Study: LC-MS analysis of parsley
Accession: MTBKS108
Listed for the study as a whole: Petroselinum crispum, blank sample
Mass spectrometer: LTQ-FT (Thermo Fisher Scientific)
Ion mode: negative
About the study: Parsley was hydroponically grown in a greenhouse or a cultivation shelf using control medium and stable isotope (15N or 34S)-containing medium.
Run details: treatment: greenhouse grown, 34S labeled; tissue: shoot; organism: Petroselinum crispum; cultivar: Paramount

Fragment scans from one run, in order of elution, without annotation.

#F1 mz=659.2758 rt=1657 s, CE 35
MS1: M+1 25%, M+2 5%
(642.065 24)
(641.189 111)
(629.343 11)
(628.316 12)
(625.183 16)
(612.642 16)
(597.316 25)
(571.910 66)
(555.197 17)
(545.359 26)
(537.460 14)
(530.046 26)
(520.844 18)
(507.142 12)
(487.139 15)
(477.365 25)
(451.303 36)
(428.269 22)
(415.140 18)
(388.311 13)
(379.220 25)
(373.968 11)
(366.875 10)
(363.139 23)
(349.971 12)
(349.263 23)
(345.156 33)
(325.338 10)
(299.087 12)
(295.142 1000)
(279.238 40)
(267.085 13)
(209.177 10)

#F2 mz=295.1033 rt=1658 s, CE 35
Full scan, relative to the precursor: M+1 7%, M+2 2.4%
(278.279 78)
(258.258 27)
(252.207 41)
(251.219 13)
(250.055 22)
(238.102 21)
(234.260 14)
(224.286 22)
(209.060 52)
(190.062 18)
(179.952 137)
(179.090 149)
(173.863 18)
(172.124 82)
(164.082 74)
(161.994 60)
(160.954 296)
(156.898 18)
(150.117 49)
(144.069 234)
(143.022 330)
(134.141 89)
(132.979 155)
(132.029 142)
(130.846 290)
(125.133 89)
(120.006 353)
(118.977 1000)
(114.112 414)
(112.940 914)
(101.991 340)
(101.030 778)
(97.103 30)
(94.877 14)
(90.007 149)
(89.071 596)

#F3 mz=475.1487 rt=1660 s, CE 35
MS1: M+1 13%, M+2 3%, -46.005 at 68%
(457.240 206)
(447.219 143)
(443.386 21)
(439.206 47)
(431.169 117)
(429.103 1000)
(419.062 18)
(415.146 129)
(414.447 17)
(413.237 40)
(411.650 23)
(411.029 229)
(397.124 21)
(395.474 56)
(389.276 31)
(386.966 16)
(385.424 75)
(381.269 49)
(372.886 39)
(363.228 42)
(359.019 77)
(354.067 24)
(348.829 21)
(338.070 14)
(313.321 117)
(308.045 73)
(307.277 24)
(299.075 63)
(295.080 341)
(254.060 19)
(233.245 72)
(223.033 167)
(204.970 23)
(197.105 30)
(191.006 79)
(138.992 28)

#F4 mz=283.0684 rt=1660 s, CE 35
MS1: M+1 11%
(268.135 35)
(238.925 12)
(150.974 1000)

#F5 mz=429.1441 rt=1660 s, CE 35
(411.182 340)
(393.329 34)
(392.352 19)
(383.217 1000)
(369.122 104)
(366.864 14)
(345.118 16)
(308.205 10)
(267.057 11)
(173.055 21)
(143.004 14)

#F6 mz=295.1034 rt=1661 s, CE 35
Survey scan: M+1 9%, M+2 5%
(281.309 49)
(278.133 102)
(260.214 34)
(251.989 55)
(250.291 27)
(224.165 75)
(181.071 51)
(179.970 140)
(179.130 104)
(175.171 25)
(165.079 26)
(163.981 626)
(162.109 242)
(161.024 110)
(158.049 28)
(154.907 26)
(154.135 37)
(151.844 45)
(150.112 51)
(149.170 59)
(144.094 369)
(143.127 380)
(133.963 114)
(133.090 340)
(132.001 112)
(130.909 461)
(122.033 44)
(120.098 466)
(118.933 1000)
(113.988 762)
(113.041 576)
(102.077 558)
(100.894 669)
(89.933 446)
(89.061 551)
(87.022 81)

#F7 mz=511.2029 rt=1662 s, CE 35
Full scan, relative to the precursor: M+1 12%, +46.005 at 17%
(493.184 1000)
(482.575 42)
(475.342 165)
(467.219 154)
(465.274 304)
(451.239 322)
(439.256 70)
(436.229 26)
(435.191 36)
(431.451 171)
(421.156 45)
(418.926 37)
(413.417 49)
(397.200 41)
(395.317 42)
(393.252 183)
(382.183 87)
(375.057 19)
(349.203 76)
(341.193 69)
(337.161 75)
(335.186 844)
(317.248 68)
(300.835 42)
(293.086 55)
(282.302 23)
(253.967 41)
(251.266 46)
(243.083 24)
(230.270 80)
(191.171 22)
(187.999 22)
(174.971 335)
(161.024 160)
(158.986 23)
(156.985 426)

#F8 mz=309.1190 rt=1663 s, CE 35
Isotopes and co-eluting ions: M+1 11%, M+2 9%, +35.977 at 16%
(296.080 28)
(294.231 32)
(293.071 81)
(283.227 25)
(281.212 11)
(275.159 108)
(269.239 22)
(268.080 13)
(266.860 41)
(265.119 1000)
(263.009 16)
(251.119 28)
(249.022 28)
(247.083 12)
(245.295 420)
(243.154 130)
(239.242 23)
(227.204 21)
(223.191 32)
(219.145 12)
(217.233 844)
(181.176 16)
(179.809 11)
(160.947 19)
(149.048 27)
(148.191 11)
(147.148 33)
(146.161 432)
(145.184 64)
(128.867 31)
(114.103 18)
(101.045 11)

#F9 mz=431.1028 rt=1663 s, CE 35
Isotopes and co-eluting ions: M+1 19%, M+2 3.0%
(421.089 58)
(413.240 765)
(412.300 134)
(395.181 1000)
(387.200 45)
(386.137 69)
(385.185 351)
(384.145 350)
(371.314 287)
(370.691 56)
(369.208 143)
(352.339 23)
(343.807 18)
(339.011 47)
(338.209 26)
(336.980 40)
(333.035 90)
(328.390 25)
(316.363 21)
(312.978 87)
(312.077 31)
(294.908 28)
(293.891 67)
(255.191 87)
(248.953 56)
(233.027 18)
(225.226 47)
(214.763 70)
(210.109 23)
(178.837 56)
(175.028 221)
(172.940 31)
(157.970 32)
(157.131 54)
(140.974 34)
(137.162 76)

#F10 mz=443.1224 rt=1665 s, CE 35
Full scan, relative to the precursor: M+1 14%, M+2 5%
(425.126 1000)
(407.076 48)
(397.154 21)
(396.252 101)
(383.131 18)
(363.134 22)
(347.232 11)
(311.127 10)
(251.162 73)
(249.020 20)
(233.114 12)
(175.030 44)
(156.967 29)
(143.054 11)

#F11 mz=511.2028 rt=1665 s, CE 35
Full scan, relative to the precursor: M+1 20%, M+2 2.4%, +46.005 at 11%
(503.507 19)
(501.661 16)
(494.484 32)
(493.236 716)
(475.286 86)
(467.088 69)
(465.817 22)
(465.169 198)
(464.281 30)
(451.299 519)
(450.298 27)
(448.252 17)
(431.156 211)
(425.175 18)
(423.159 34)
(421.032 26)
(419.048 36)
(405.224 31)
(397.659 31)
(393.273 88)
(379.269 23)
(375.002 28)
(372.959 22)
(335.252 1000)
(331.199 32)
(317.285 63)
(297.347 22)
(275.247 21)
(269.162 34)
(191.005 42)
(187.206 20)
(174.955 129)
(173.069 34)
(167.029 29)
(160.881 41)
(157.113 65)

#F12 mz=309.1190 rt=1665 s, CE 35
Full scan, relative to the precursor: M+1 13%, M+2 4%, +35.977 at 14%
(293.280 27)
(283.144 25)
(280.222 14)
(275.201 42)
(269.172 19)
(267.070 65)
(265.168 1000)
(263.086 26)
(251.045 21)
(246.136 11)
(245.235 308)
(243.231 131)
(239.288 18)
(236.864 16)
(235.020 11)
(219.225 16)
(217.142 581)
(214.936 21)
(211.138 15)
(164.131 10)
(147.968 14)
(147.087 36)
(146.074 324)
(145.160 55)
(142.941 18)
(129.993 19)
(119.027 10)
(114.018 10)

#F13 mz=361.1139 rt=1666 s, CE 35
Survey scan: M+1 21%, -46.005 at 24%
(343.270 87)
(342.175 10)
(317.284 62)
(315.079 1000)
(301.223 16)
(299.114 11)
(297.198 456)
(271.081 12)
(258.314 33)
(257.181 16)
(237.266 12)
(198.983 26)

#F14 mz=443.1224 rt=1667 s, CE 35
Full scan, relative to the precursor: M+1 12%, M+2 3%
(425.132 1000)
(407.078 30)
(396.317 51)
(383.195 18)
(363.180 21)
(251.167 75)
(249.080 17)
(233.192 14)
(175.036 30)
(157.024 33)

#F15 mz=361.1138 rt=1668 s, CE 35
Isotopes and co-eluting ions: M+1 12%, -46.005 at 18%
(343.064 76)
(331.370 24)
(329.242 20)
(317.367 22)
(316.713 19)
(315.007 1000)
(301.188 51)
(297.117 307)
(287.273 11)
(260.830 14)
(221.048 14)
(216.766 14)
(199.029 11)
(179.152 16)

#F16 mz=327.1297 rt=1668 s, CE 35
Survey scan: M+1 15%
(309.292 141)
(298.972 55)
(297.058 37)
(295.036 17)
(293.096 16)
(282.915 79)
(281.158 1000)
(267.121 62)
(265.127 21)
(258.137 16)
(253.063 94)
(243.152 31)
(241.119 28)
(240.039 48)
(237.298 35)
(234.972 41)
(233.103 19)
(227.095 42)
(225.148 251)
(223.117 22)
(207.096 22)
(197.188 40)
(193.139 32)
(188.978 42)
(174.990 24)
(164.999 125)
(161.183 32)
(152.964 14)
(150.023 28)
(146.008 16)
(142.902 16)
(137.119 51)
(126.117 102)
(118.921 17)
(113.044 14)
(112.054 16)

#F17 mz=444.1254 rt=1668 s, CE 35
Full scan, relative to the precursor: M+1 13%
(426.165 1000)
(425.176 62)
(408.165 42)
(384.110 16)
(364.239 33)
(357.032 40)
(252.146 53)
(251.104 41)
(250.125 20)
(234.115 17)
(175.040 25)
(171.106 11)
(158.120 15)
(157.031 20)

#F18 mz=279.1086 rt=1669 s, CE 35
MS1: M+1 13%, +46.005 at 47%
(260.988 425)
(258.938 24)
(237.124 24)
(234.196 29)
(233.188 49)
(230.952 44)
(221.175 44)
(219.275 26)
(207.170 28)
(179.076 234)
(160.942 265)
(142.989 386)
(136.933 28)
(133.042 177)
(130.993 226)
(118.950 1000)
(117.074 46)
(115.145 162)
(112.988 812)
(101.031 489)
(96.905 45)
(88.985 722)
(86.973 89)

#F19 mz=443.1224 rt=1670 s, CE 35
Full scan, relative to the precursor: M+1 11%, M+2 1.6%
(426.141 1000)
(425.451 94)
(408.188 24)
(384.228 15)
(364.216 18)
(357.156 59)
(347.986 16)
(252.156 68)
(251.171 38)
(250.233 28)
(232.947 14)
(176.139 12)
(174.972 19)
(156.954 20)

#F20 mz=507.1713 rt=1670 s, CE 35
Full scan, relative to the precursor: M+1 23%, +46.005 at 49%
(489.233 1000)
(471.118 208)
(463.285 11)
(461.040 15)
(459.090 743)
(417.424 20)
(293.104 832)
(233.144 112)
(195.215 13)
(190.914 54)

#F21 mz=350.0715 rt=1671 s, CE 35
(242.008 21)
(230.147 155)
(212.159 13)
(188.082 1000)
(184.083 134)
(178.886 35)
(172.151 42)
(169.942 136)
(161.081 11)
(156.106 13)
(143.009 16)
(141.970 46)
(128.123 20)
(125.980 47)
(125.169 11)
(113.058 20)

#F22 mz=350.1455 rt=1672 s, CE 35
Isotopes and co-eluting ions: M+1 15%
(242.139 20)
(230.068 139)
(212.270 15)
(188.035 1000)
(184.163 136)
(178.980 26)
(172.136 39)
(169.970 96)
(156.063 14)
(146.123 13)
(143.084 14)
(142.122 54)
(128.125 20)
(126.053 40)
(113.021 15)

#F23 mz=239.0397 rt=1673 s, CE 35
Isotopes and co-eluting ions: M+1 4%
(177.076 21)
(138.869 1000)
(76.887 33)

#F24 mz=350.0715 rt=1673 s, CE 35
(242.092 19)
(230.066 146)
(212.155 11)
(188.013 1000)
(184.171 153)
(178.988 28)
(172.052 53)
(170.111 95)
(156.139 20)
(143.055 12)
(142.076 57)
(128.069 18)
(126.098 34)
(118.949 12)
(113.023 14)

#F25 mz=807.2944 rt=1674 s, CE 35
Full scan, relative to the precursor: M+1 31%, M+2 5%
(789.246 266)
(771.388 193)
(765.253 1000)
(747.508 173)
(731.062 46)
(687.274 475)
(685.952 67)
(650.752 190)
(645.133 260)
(644.178 88)
(589.229 88)
(579.200 128)
(567.319 58)
(565.034 46)
(525.079 46)
(497.519 141)
(467.009 54)
(453.347 75)
(443.381 58)
(424.726 54)
(341.294 62)

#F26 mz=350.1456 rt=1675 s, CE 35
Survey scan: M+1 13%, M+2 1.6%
(308.277 12)
(242.151 20)
(230.080 118)
(212.145 14)
(188.069 1000)
(184.107 163)
(178.943 25)
(172.098 39)
(169.998 114)
(161.017 10)
(156.146 19)
(143.046 15)
(142.035 53)
(128.147 21)
(126.055 48)
(119.027 18)
(113.027 11)

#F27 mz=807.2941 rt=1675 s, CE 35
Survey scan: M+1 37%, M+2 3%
(789.193 99)
(775.541 43)
(771.303 61)
(765.310 1000)
(763.560 67)
(761.047 188)
(753.136 54)
(747.281 109)
(737.432 102)
(735.366 96)
(718.174 78)
(717.363 143)
(687.141 500)
(685.561 54)
(669.340 47)
(645.090 244)
(643.129 110)
(633.318 43)
(626.450 39)
(591.049 39)
(587.172 210)
(567.351 118)
(553.179 86)
(540.419 86)
(539.284 143)
(523.272 93)
(506.370 103)
(486.124 52)
(473.232 72)
(464.142 32)
(408.091 101)
(407.434 46)
(402.835 114)
(383.372 90)

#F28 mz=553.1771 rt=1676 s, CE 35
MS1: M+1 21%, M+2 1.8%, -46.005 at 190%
(535.172 418)
(534.311 312)
(524.371 46)
(517.250 62)
(509.217 213)
(508.386 54)
(507.079 1000)
(491.155 96)
(487.704 205)
(481.389 54)
(469.262 143)
(466.922 146)
(465.049 72)
(455.163 345)
(452.845 402)
(438.221 176)
(437.152 65)
(424.030 119)
(411.481 89)
(391.239 176)
(387.291 111)
(382.280 42)
(375.039 65)
(358.301 72)
(349.192 69)
(345.367 50)
(341.002 49)
(309.144 62)
(277.142 123)
(221.026 68)
(202.116 38)

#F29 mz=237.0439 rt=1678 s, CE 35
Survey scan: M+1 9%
(221.083 59)
(219.100 38)
(205.110 11)
(174.932 22)
(136.904 1000)
(74.997 32)

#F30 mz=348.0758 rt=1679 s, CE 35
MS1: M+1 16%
(330.259 14)
(320.338 15)
(318.245 20)
(306.048 16)
(304.109 84)
(303.014 25)
(302.204 171)
(301.126 127)
(288.320 29)
(287.701 31)
(280.075 13)
(279.323 17)
(274.193 36)
(260.966 21)
(260.313 40)
(257.167 27)
(243.941 65)
(219.114 28)
(217.193 16)
(216.124 36)
(203.923 15)
(190.191 47)
(188.168 35)
(184.092 25)
(183.047 17)
(178.862 431)
(167.905 1000)
(162.982 14)
(161.110 46)
(143.004 68)
(141.041 28)
(127.831 40)
(124.002 353)
(122.089 32)
(118.948 105)
(112.876 130)
